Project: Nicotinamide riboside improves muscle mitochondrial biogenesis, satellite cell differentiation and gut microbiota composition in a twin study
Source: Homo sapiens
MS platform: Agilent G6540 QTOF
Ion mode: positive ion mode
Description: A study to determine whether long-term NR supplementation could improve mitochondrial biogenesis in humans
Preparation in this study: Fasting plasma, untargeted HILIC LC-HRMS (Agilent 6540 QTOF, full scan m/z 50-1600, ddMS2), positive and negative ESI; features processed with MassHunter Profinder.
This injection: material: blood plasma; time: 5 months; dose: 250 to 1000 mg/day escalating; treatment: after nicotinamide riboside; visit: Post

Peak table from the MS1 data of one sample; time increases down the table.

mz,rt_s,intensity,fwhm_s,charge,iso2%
279.157,614,5.3e2,4,-,-
243.286,614,4.1e2,12,-,-
125.071,614,3.7e2,7,-,-
124.040,615,5.1e2,7,-,-
122.054,617,1.0e3,30,-,-
419.315,617,4.6e2,5,-,-
161.070,617,4.2e2,6,-,-
424.361,617,4.2e2,8,-,-
199.130,618,7.9e2,15,-,-
393.290,618,6.0e2,11,-,-
133.083,618,3.7e2,4,-,-
279.163,618,6.6e2,9,-,-
422.328,618,4.7e2,18,-,-
366.371,618,3.8e2,15,-,-
340.348,619,6.1e2,14,-,-
177.956,619,4.2e2,6,-,-
218.984,620,4.5e2,16,-,-
281.195,620,7.7e2,8,-,-
117.091,620,3.7e2,5,-,-
179.127,621,1.1e3,3,-,-
227.174,621,7.1e2,13,-,-
281.198,621,6.3e2,6,-,-
123.055,621,6.0e2,14,-,-
298.223,621,4.0e2,5,-,-
225.131,622,7.4e2,25,-,-
196.127,622,6.4e2,9,-,-
145.985,622,5.6e2,5,-,-
395.168,622,4.1e2,14,-,-
312.361,623,5.4e2,9,-,-
146.080,623,5.3e2,9,-,-
273.253,623,5.6e2,15,-,-
227.176,624,6.8e2,4,-,-
203.061,624,4.2e2,7,-,-
437.342,624,6.9e2,6,-,-
369.385,624,5.2e2,9,-,-
252.157,624,4.7e2,7,-,-
312.240,624,3.7e2,6,-,-
350.326,625,5.1e2,10,-,-
152.100,625,4.5e2,9,-,-
424.362,625,3.7e2,6,-,-
